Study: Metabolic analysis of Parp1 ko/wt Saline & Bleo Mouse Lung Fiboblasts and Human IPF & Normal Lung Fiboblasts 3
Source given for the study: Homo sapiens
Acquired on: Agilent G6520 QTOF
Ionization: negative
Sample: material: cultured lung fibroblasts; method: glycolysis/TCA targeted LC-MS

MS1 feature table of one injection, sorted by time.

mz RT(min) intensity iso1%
272.881 20.76 8.4e2 -
983.277 20.76 5.5e2 -
235.179 20.76 4.9e2 -
192.955 20.76 4.8e2 -
1005.973 20.78 1.0e3 -
850.075 20.78 8.9e2 -
395.542 20.78 7.5e2 -
372.970 20.78 7.1e2 -
808.368 20.78 5.8e2 -
673.063 20.78 5.8e2 -
989.011 20.78 5.5e2 -
233.920 20.78 5.3e2 -
143.107 20.80 8.7e2 -
305.018 20.80 8.7e2 -
728.993 20.80 7.1e2 -
382.551 20.80 6.9e2 -
378.990 20.80 6.4e2 -
134.045 20.83 9.8e2 -
171.100 20.83 8.1e2 -
176.895 20.83 5.9e2 -
112.984 20.83 5.2e2 -
288.913 20.85 1.0e3 -
195.905 20.85 6.8e2 -
299.006 20.85 6.7e2 -
474.841 20.85 6.3e2 -
909.051 20.85 5.0e2 -
388.546 20.86 8.0e2 -
1010.021 20.86 5.6e2 -
272.885 20.88 9.1e2 -
233.925 20.90 6.9e2 -
116.024 20.90 5.1e2 -
1063.029 20.90 4.9e2 -
332.916 20.91 7.5e2 -
305.023 20.91 6.1e2 -
208.069 20.93 7.2e2 -
287.910 20.93 6.9e2 -
221.844 20.93 5.3e2 -
396.862 20.93 5.1e2 -
248.041 20.95 4.8e2 -
284.266 20.96 9.3e2 -
310.899 20.96 6.6e2 -
196.904 20.96 6.1e2 -
882.026 21.00 7.0e2 -
130.088 21.00 6.1e2 -
1008.004 21.00 6.0e2 -
171.104 21.01 7.2e2 -
767.116 21.03 5.7e2 -
383.047 21.03 5.6e2 -
223.018 21.05 5.7e2 -
214.912 21.05 5.6e2 -
311.905 21.05 5.2e2 -
235.181 21.06 7.3e2 -
310.902 21.06 5.9e2 -
259.921 21.06 5.8e2 -
332.915 21.08 7.6e2 -
233.922 21.10 1.1e3 -
153.868 21.10 5.0e2 -
503.273 21.11 6.0e2 -
263.051 21.13 7.6e2 -
709.945 21.13 5.0e2 -
255.821 21.15 1.0e3 -
192.957 21.15 6.9e2 -
856.970 21.16 6.8e2 -
219.843 21.16 5.7e2 -
235.176 21.16 5.7e2 -
269.246 21.16 5.3e2 -
211.929 21.18 6.4e2 -
983.210 21.18 5.0e2 -
426.018 21.20 7.9e2 -
635.355 21.20 6.3e2 -
257.817 21.21 9.0e2 -
129.090 21.21 5.7e2 -
248.039 21.21 5.6e2 -
305.016 21.23 9.0e2 -
299.005 21.23 8.4e2 -
314.905 21.23 7.3e2 -
978.972 21.23 6.9e2 -
887.985 21.23 6.9e2 -
693.969 21.23 6.1e2 -
909.061 21.23 5.3e2 -
134.044 21.23 5.3e2 -
728.990 21.23 5.2e2 -
1005.969 21.25 8.8e2 -
426.021 21.28 8.8e2 -
196.901 21.28 5.7e2 -
212.927 21.28 5.7e2 -
274.050 21.29 5.6e2 -
1177.237 21.29 5.6e2 -
489.279 21.33 8.2e2 -
661.370 21.33 5.1e2 -
248.044 21.36 7.9e2 -
235.180 21.36 5.9e2 -
755.986 21.38 8.6e2 -
331.920 21.38 6.3e2 -
184.985 21.39 6.6e2 -
219.844 21.41 6.9e2 -
470.257 21.41 6.1e2 -
195.905 21.43 6.5e2 -
332.916 21.43 6.1e2 -
116.929 21.43 5.4e2 -
260.919 21.43 4.8e2 -
259.918 21.44 7.7e2 -
195.033 21.44 6.7e2 -
909.048 21.44 5.1e2 -
994.024 21.44 5.0e2 -
364.888 21.46 8.2e2 -
171.136 21.46 8.2e2 -
1007.991 21.48 5.7e2 -
325.016 21.51 7.1e2 -
311.909 21.51 5.8e2 -
197.805 21.54 5.9e2 -
255.823 21.56 1.1e3 -
233.925 21.56 1.0e3 -
116.970 21.56 7.7e2 -
162.838 21.56 6.2e2 -
270.935 21.56 5.5e2 -
281.248 21.56 5.5e2 -
515.279 21.56 5.1e2 -
276.930 21.56 4.9e2 -
227.203 21.58 5.7e2 -
338.987 21.58 5.5e2 -
257.926 21.63 7.0e2 -
488.283 21.63 5.0e2 -
959.975 21.64 1.0e3 -
489.275 21.64 7.2e2 -
299.003 21.64 6.8e2 -
260.917 21.64 5.9e2 -
444.238 21.66 5.9e2 -
372.968 21.66 5.0e2 -
314.903 21.68 8.5e2 -
325.016 21.68 7.4e2 -
272.882 21.68 7.2e2 -
211.931 21.71 6.4e2 -
259.921 21.71 5.6e2 -
116.974 21.76 6.0e2 -
1008.001 21.76 5.4e2 -
488.274 21.78 5.1e2 -
305.023 21.78 4.9e2 -
197.807 21.79 6.1e2 -
294.993 21.79 6.0e2 -
214.912 21.81 6.6e2 -
693.973 21.81 6.4e2 -
301.014 21.81 5.0e2 -
250.978 21.83 5.6e2 -
287.910 21.84 7.0e2 -
513.296 21.84 5.1e2 -
982.498 21.84 4.8e2 -
978.975 21.86 5.2e2 -
211.932 21.89 7.9e2 -
195.031 21.89 6.3e2 -
212.927 21.89 5.8e2 -
909.052 21.89 5.4e2 -
444.236 21.91 5.3e2 -
503.272 21.92 6.4e2 -
160.840 21.92 5.6e2 -
311.906 21.92 5.2e2 -
276.929 21.96 5.9e2 -
470.254 21.97 5.7e2 -
263.054 22.01 6.2e2 -
270.939 22.01 6.1e2 -
1010.020 22.02 6.1e2 -
287.914 22.02 5.2e2 -
192.956 22.06 7.5e2 -
253.020 22.06 5.2e2 -
116.970 22.07 7.9e2 -
882.023 22.07 5.9e2 -
305.019 22.09 7.8e2 -
121.029 22.09 6.8e2 -
1007.993 22.09 5.1e2 -
219.845 22.11 6.6e2 -
135.894 22.11 6.1e2 -
186.971 22.11 6.0e2 -
978.977 22.11 5.6e2 -
257.925 22.12 1.0e3 -
314.908 22.12 5.9e2 -
235.181 22.12 5.1e2 -
130.087 22.12 5.0e2 -
248.043 22.14 8.1e2 -
378.992 22.14 7.3e2 -
372.971 22.16 8.3e2 -
241.216 22.16 8.0e2 -
527.971 22.16 5.9e2 -
116.972 22.17 8.3e2 -
1080.009 22.17 7.4e2 -
396.865 22.17 6.7e2 -
160.840 22.17 6.1e2 -
1008.004 22.17 5.9e2 -
313.908 22.17 4.8e2 -
276.931 22.17 4.8e2 -
208.069 22.19 1.0e3 -
314.904 22.19 8.6e2 -
209.936 22.19 8.2e2 -
306.071 22.19 4.9e2 -
195.904 22.21 6.6e2 -
306.076 22.21 5.8e2 -
257.818 22.22 6.5e2 -
489.281 22.22 6.2e2 -
310.904 22.22 5.1e2 -
325.017 22.24 5.6e2 -
209.070 22.24 5.3e2 -
